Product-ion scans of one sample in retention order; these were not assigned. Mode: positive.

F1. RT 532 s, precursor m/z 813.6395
Dominant [30-100%]: 483.3821,353.2685,485.3643,484.3868,810.5565. Intermediate [10-30%]: 184.0727,471.3439,486.3732,354.2737,473.3542. Minor [0-10%]: 482.3551,472.3491,809.5691,811.5812,350.2962,354.1530,810.4998,265.1157,374.3126,331.2242,439.1385,481.3610,353.1879,339.2233,204.0207,324.2838,353.1567,453.1655.

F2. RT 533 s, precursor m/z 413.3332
Dominant [30-100%]: 151.0739,191.1050,205.1208. Intermediate [10-30%]: 177.0892,152.0784,331.2164,165.0905,203.1070,313.2059,189.0927,219.1390. Minor [0-10%]: 413.3378,206.1242,177.1241,135.0792,192.1120,109.0998,190.0964,217.1198,187.1141,173.0958,295.2061,204.1115,149.0942,123.0806,151.0390,147.0800,188.0819,233.1570,192.0627,179.1080,189.1274,220.1469,145.0981,121.1034,209.0833.

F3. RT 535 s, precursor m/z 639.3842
Dominant [30-100%]: 547.3388,621.3856,622.4034,177.0904,311.1603,529.3251,178.0926,123.0456,548.3416,327.1646,177.0657. Intermediate [10-30%]: 565.3345,637.3895,273.1393,121.0623,183.0465,169.0625,352.2022,547.2887,134.0684,485.3009,637.1259,329.1743,495.2298,301.1971,323.1451.

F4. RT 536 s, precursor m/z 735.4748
Dominant [30-100%]: 184.0674,733.4014,195.1099,332.1271,193.1175,339.1839,123.0399,221.1145,266.1009,271.1231,291.0824,404.2180,459.3269,583.0657.

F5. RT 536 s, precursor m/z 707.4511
Dominant [30-100%]: 582.3796,583.3845. Minor [0-10%]: 109.1017,184.0717,584.3765,328.1506,377.2728,582.2753,385.2766,583.2922,592.3504,180.1062,123.0395,191.1113,378.2719,374.0794.

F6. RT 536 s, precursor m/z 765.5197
Dominant [30-100%]: 184.0705,485.3551,221.1168,437.2100,311.1558,366.1521,484.3558,233.1482,253.1111,259.0544,424.2891,100.0733,149.1274,335.2365,189.0963,763.3928.

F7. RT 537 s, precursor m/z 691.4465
Dominant [30-100%]: 184.0741,633.4375. Intermediate [10-30%]: 349.2644,185.0778,447.3060,327.1715,361.3056,531.0176,553.3170,174.9725,408.3222,602.0261.

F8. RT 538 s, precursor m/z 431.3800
Dominant [30-100%]: 149.0950,189.1266. Intermediate [10-30%]: 150.0986. Minor [0-10%]: 203.1420,175.1107,190.1287,174.1018,121.1016.

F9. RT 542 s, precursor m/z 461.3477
Dominant [30-100%]: 165.0901. Intermediate [10-30%]: 205.1219,166.0932. Minor [0-10%]: 149.0951,179.0746,203.0248,444.3562,177.0938,178.1011,203.1068,151.0817,121.0635,182.0217,163.1154,164.0776,224.9122,153.9942,186.1056,235.0183,163.0963,245.0554,219.1393,204.1055,137.0886,445.3432,135.0793,95.0866,136.0734,150.0990,144.9942,189.0909,133.1004,215.0991,251.7970,294.7848,298.0972.

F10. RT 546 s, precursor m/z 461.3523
Dominant [30-100%]: 165.0896. Intermediate [10-30%]: 205.1229,164.0830. Minor [0-10%]: 149.0948,191.1057,177.0892,166.0933,444.3569,163.1097,137.0946,187.1095,162.0232,445.3673,426.3485,203.1050,109.0999,231.1362,175.1108,203.1411,136.0885,135.0830,123.1176,135.1164,219.1347,425.3343,133.1022,189.0905,187.1468,107.0834,121.0979.

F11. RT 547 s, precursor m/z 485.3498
Dominant [30-100%]: 321.2779. Intermediate [10-30%]: 322.2766,483.3741,483.3529. Minor [0-10%]: 482.3353,171.0017,323.2704,323.2918,345.2365,227.1036,121.0617,125.0964,123.0395,235.1208,355.1839,311.9445,209.0849,83.0817,356.2620,482.4012.

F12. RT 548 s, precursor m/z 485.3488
Dominant [30-100%]: 321.2759. Intermediate [10-30%]: 322.2792,483.3419. Minor [0-10%]: 186.0663,323.2786,187.0706.

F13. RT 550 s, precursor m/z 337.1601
Dominant [30-100%]: 189.0049,174.9891,130.9989,185.0095,140.9836,203.0195,157.0159,191.0011,169.0162,186.9876. Intermediate [10-30%]: 142.9991,184.9869,176.9857,167.0012,170.9933,183.0327,201.0065,154.9980,128.9832,171.0328,167.0347,225.0418,153.0221,199.0240,182.9949,215.0180,178.9745,116.9824,205.0152,177.0199,198.9985,191.0385,149.0087,168.9827,161.0130,165.0174.

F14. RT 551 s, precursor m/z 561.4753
Dominant [30-100%]: 245.2249,263.2369,109.0979,133.0992,147.1165,163.1463,161.1293,123.1153,135.1156,95.0851,97.0983,559.4023,175.1481. Intermediate [10-30%]: 149.1307,193.1615,179.1430,246.2276,167.1464,165.1607,111.1144,119.0859,121.1013,189.1662,97.0652,151.1119,337.2041,177.1635,137.1297,153.1204,137.0942,543.4772,107.0840,173.1336,544.4805,221.2269,139.1130.

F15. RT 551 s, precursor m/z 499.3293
Dominant [30-100%]: 497.3526,481.3269,135.1153,184.0791,497.2888,107.0832,161.1299,483.3500,190.1686,163.1465,123.0784,295.1086,153.1227,335.2601.

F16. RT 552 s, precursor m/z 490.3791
Dominant [30-100%]: 206.0790,224.0895,134.0590,158.0606,192.0462,214.1223. Intermediate [10-30%]: 213.1657,428.3629,205.1261,337.2056,186.9485,197.0778,146.0594,198.0624,211.0904,446.3670,179.0886,321.2616,163.1528,400.3571,132.0413,195.1355,122.1099,179.0700,165.0766,176.1060,209.0750,172.0711,184.9507,223.1225,322.2469,472.3784,174.1275,143.0810,229.1963,271.1217.

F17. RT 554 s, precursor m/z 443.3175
Dominant [30-100%]: 149.0958,188.0697. Intermediate [10-30%]: 165.0910,150.0999,159.0902. Minor [0-10%]: 339.2154,189.0732,146.0601,191.1090,109.0998,205.1177,441.3308,175.1464,137.0939,160.0775,207.1758,144.0806,132.0829,173.1299,121.0986,135.1165,189.1602,107.0783,170.0611,166.0903,205.0953,321.2160,119.0864,203.1737,195.1068,181.0770.

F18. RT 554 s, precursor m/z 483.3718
Dominant [30-100%]: 481.3622. Intermediate [10-30%]: 321.2828,399.3321,465.3348,466.3342. Minor [0-10%]: 137.0937,451.3633,221.1342,481.2466,322.2769,158.9677,165.0882,351.1765,253.1037,187.0189,339.2189,227.1113.

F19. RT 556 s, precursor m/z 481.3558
Dominant [30-100%]: 451.3518,149.0937,465.3302,319.2534,321.2761,331.2610. Intermediate [10-30%]: 121.0994,399.3070,399.3382,105.0630,464.3564,452.3561,479.3060,116.9262,203.1061,276.9794,176.1133,181.0828,253.1322.

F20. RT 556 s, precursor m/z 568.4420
Dominant [30-100%]: 368.3523,311.2957. Intermediate [10-30%]: 369.3548,123.1138. Minor [0-10%]: 104.1056,109.1019,145.0994,312.2910,102.0915,105.0686,121.1042,283.2622,119.0826,370.3556,93.0686,313.3351,197.1339,285.2903,159.0906,159.1131,117.0721,154.1302,289.1919.

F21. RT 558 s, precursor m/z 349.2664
Dominant [30-100%]: 179.1422. Intermediate [10-30%]: 180.1440,123.0802. Minor [0-10%]: 109.0585,193.1662,293.2117,135.0730,181.1513.

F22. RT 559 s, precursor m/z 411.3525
Dominant [30-100%]: 203.1790,161.1308,175.1463,191.1780,189.1628,109.0993,133.0995,147.1168,201.1638,135.1149,177.1636,121.0996,95.0831,119.0852,215.1783,173.1314,229.1930,187.1473,159.1176. Intermediate [10-30%]: 163.1453,107.0849,217.1946,149.1304,123.1154,105.0679,219.1744,243.2117,145.1014,193.1567,190.1662,393.3456,110.1021,176.1484,257.2321,241.1929,205.1946.

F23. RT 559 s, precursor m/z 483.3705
Dominant [30-100%]: 481.3607,319.2574,453.3728,321.2723. Intermediate [10-30%]: 181.0819,133.0970,97.0656,193.0791,481.2707,356.1752,129.9954,226.1200.

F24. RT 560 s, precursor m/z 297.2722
Dominant [30-100%]: 121.0999,135.1154,107.0840,93.0673,95.0833,149.1312,109.0990,111.0787,97.0998. Intermediate [10-30%]: 163.1468,97.0636,247.2436,191.1788,265.2527,125.0949,91.0531,111.1148,153.1254,136.1189,123.1149,122.1004,181.1580,177.1631,139.1120. Minor [0-10%]: 105.0682,83.0826,81.0684,108.0869,205.1930,119.0846,150.1357,195.1755,77.0347,209.1852,151.1446,94.0719.

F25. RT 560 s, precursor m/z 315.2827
Dominant [30-100%]: 121.0998,135.1152,247.2414,107.0843,93.0692,95.0832,109.1004,149.1319,97.0630,97.0998,163.1481,265.2551,111.0796,177.1618. Intermediate [10-30%]: 91.0531,123.1173,125.0960,153.1268,191.1776,111.1177,248.2438,108.0862,136.1204,205.1947. Minor [0-10%]: 79.0511,218.8657,150.1379,206.1990,83.0824,117.0712,178.1675,236.8720,139.1126,195.1732,96.0904,231.0883.

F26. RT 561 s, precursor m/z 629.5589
Dominant [30-100%]: 297.2780,265.2519,247.2414. Intermediate [10-30%]: 298.2809,135.1160,266.2554,248.2455,149.1309,163.1481. Minor [0-10%]: 177.1623,121.0992,191.1788,139.1104,109.1004,153.1257,167.1426,111.1154,181.1581,195.1743,213.1828,125.0943,227.2002,97.0993,165.1630,199.1703,137.1319,111.0796,107.0832,95.0832,223.2056,123.1150,125.1313,205.1947,151.1473,209.1895,185.1541.

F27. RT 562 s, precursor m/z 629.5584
Dominant [30-100%]: 297.2776,265.2521,247.2414. Intermediate [10-30%]: 266.2557,298.2820,248.2441,135.1150,149.1316,121.0992,177.1630. Minor [0-10%]: 163.1470,191.1784,167.1414,195.1742,153.1266,97.1003,151.1471,139.1101,181.1579,137.1317,111.1149,107.0847,205.1940,213.1844,125.0961,199.1686,209.1895,123.1152,109.0995,165.1627,185.1523,241.2171,111.0778,171.1386,95.0835,157.1219.

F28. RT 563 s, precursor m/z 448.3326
Dominant [30-100%]: 136.0744,165.0547,182.0796. Intermediate [10-30%]: 119.0483,147.0434,123.0437. Minor [0-10%]: 166.0532,165.0949,207.0518,166.0969,391.1874,137.0814,149.0543,206.0880,191.1058,179.1031,161.0390,185.0085.

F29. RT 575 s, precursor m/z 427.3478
Dominant [30-100%]: 201.1632,189.1624,175.1490,163.1465,215.1783,187.1461,133.0990,147.1172,409.3461,159.1145,145.0995. Intermediate [10-30%]: 165.0889,109.0950,95.0819,203.1773,173.1335,131.0849,151.0790,161.1313,229.1979,107.0871,177.1604,135.1163,123.1158,149.1286,121.0994,191.1062,213.1644,149.0942,193.1601,119.0795,190.1669,148.1198,177.1266,207.1697,157.1021.

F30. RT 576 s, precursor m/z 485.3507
Dominant [30-100%]: 483.3455,465.3333. Intermediate [10-30%]: 215.1811,203.1816,335.2679. Minor [0-10%]: 189.1635,467.3407,119.0873,277.1719,165.0787,377.6833,143.0815,215.0630,115.0946,466.3295.

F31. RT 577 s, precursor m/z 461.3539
Dominant [30-100%]: 149.0951,165.0904. Intermediate [10-30%]: 205.1208,191.1058. Minor [0-10%]: 203.1068,150.0984,177.0896,427.3493,166.0926,189.1276,163.1113,217.1208,175.1127,203.1434,219.1362,231.1368,139.0764,121.0973,95.0831,187.1128,107.0848,149.1292,177.1275,189.0890.

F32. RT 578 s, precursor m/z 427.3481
Dominant [30-100%]: 165.0899. Intermediate [10-30%]: 205.1213,191.1069,149.0952,177.0900. Minor [0-10%]: 163.1101,166.0928,203.1065,219.1367,189.0896,175.1116,231.1376,135.0785,137.0946,173.1312,187.1099,206.1241,179.1033,151.0746,95.0828,201.1272,119.0851,203.1404,204.1128,109.1001,189.1258,173.0953,190.0958,135.1148,192.1098,177.1286,217.1212,201.1624,163.0784,199.1146.

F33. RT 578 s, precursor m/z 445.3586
Dominant [30-100%]: 165.0900,149.0950. Intermediate [10-30%]: 205.1212,191.1070,177.0899,203.1060,166.0936. Minor [0-10%]: 163.1129,219.1375,231.1371,175.1095,187.1097,203.1410,189.1271,189.0918,217.1207,427.3576,151.0750,137.0949,159.1178,204.1128,206.1244,179.1051,150.0999,139.0750,109.1003,213.1290,201.1249,216.1140,175.0765,428.3601,192.1080,123.1165,233.1530,135.0782,177.1268.

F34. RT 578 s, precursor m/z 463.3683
Dominant [30-100%]: 165.0900. Intermediate [10-30%]: 205.1216,191.1056,177.0905,427.3564,149.0945,203.1063,166.0938. Minor [0-10%]: 231.1375,163.1108,219.1370,175.1111,189.0900,189.1273,233.1526,217.1214,203.1421,201.1279,206.1235,428.3588,187.1111,179.1066,345.2787,137.0947,139.0744,289.2167,245.1532,199.1106,213.1273,109.0984,178.0920,192.1096.

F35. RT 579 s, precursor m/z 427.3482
Dominant [30-100%]: 165.0900. Intermediate [10-30%]: 205.1218,191.1058,177.0904,149.0953,163.1109,166.0934. Minor [0-10%]: 203.1057,137.0952,219.1381,175.1103,189.0912,231.1391,201.1248,189.1261,135.0786,187.1098,203.1409,109.0988,107.0843,233.1524,217.1225,204.1125,427.3546,190.0960,163.0746,179.1049,177.1252.

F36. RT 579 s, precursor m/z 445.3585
Dominant [30-100%]: 165.0899. Intermediate [10-30%]: 205.1212,149.0952,191.1059,203.1054,177.0903,166.0947,163.1115. Minor [0-10%]: 219.1381,175.1106,427.3568,231.1370,189.0910,203.1416,201.1259,206.1268,217.1211,137.0956,187.1118,189.1261,177.1259,204.1126,190.0968,233.1535,109.1009,192.1119,216.1166,150.0995,173.0925,139.0739,213.1258,179.1048,199.1123,135.0779.

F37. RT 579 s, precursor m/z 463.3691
Dominant [30-100%]: 165.0898. Intermediate [10-30%]: 205.1216,191.1052,177.0894,203.1061,427.3566,149.0948,166.0935. Minor [0-10%]: 163.1107,231.1366,219.1371,175.1104,217.1217,189.0903,428.3597,189.1254,203.1428,233.1531,201.1274,137.0949,206.1243,187.1101,179.1055,204.1101,177.1257,109.0989,289.2150,345.2797.

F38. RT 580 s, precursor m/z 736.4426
Dominant [30-100%]: 308.0914,179.0473,165.0902,233.0591. Intermediate [10-30%]: 162.0217,309.0939. Minor [0-10%]: 180.0509,166.0943,291.0639,245.0585,428.3648,310.0912,189.0299,429.3717,184.0686,234.0592,130.0493,605.3953,215.0470,170.0261,290.0809,485.3591,205.1202.

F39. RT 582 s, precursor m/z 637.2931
Dominant [30-100%]: 581.2427,337.0246,525.1793,393.0853,582.2438. Intermediate [10-30%]: 637.3025,469.1161,526.1804. Minor [0-10%]: 295.1099,239.0481,147.1143,394.0953,583.2526,338.0265,177.0547,470.1226,165.0885,145.0277,395.0879,393.0236,449.1531,227.0488,83.0484,260.9852,335.2188,584.2443,175.0213,527.1823,159.1189,526.1381.

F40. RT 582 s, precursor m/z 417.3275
Dominant [30-100%]: 273.2212,255.2108,161.1327. Intermediate [10-30%]: 147.1179,162.1341,256.2118,163.1083,173.1280,175.0714,123.1175. Minor [0-10%]: 274.2260,107.0865,134.1053,213.1489,175.1466,172.9987,251.0861,95.0513,277.1075.

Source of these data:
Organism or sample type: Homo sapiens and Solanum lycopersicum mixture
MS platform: maXis
Preparation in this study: Extraction in 70/30 MeOH/water, Oasis HLB SPE, resuspension with amitriptyline internal standard. UHPLC on Kinetex C18 or C18 polar columns, Maxis II qTOF, positive mode, triplicate injections.
Study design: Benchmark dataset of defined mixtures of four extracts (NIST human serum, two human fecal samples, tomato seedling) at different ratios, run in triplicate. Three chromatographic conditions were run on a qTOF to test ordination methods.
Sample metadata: extract: 70/30 methanol/water, SPE Oasis HLB; serum percent: 25; material: mixture of human serum (NIST SRM 1950), human fecal extracts and tomato seedling extract
Study: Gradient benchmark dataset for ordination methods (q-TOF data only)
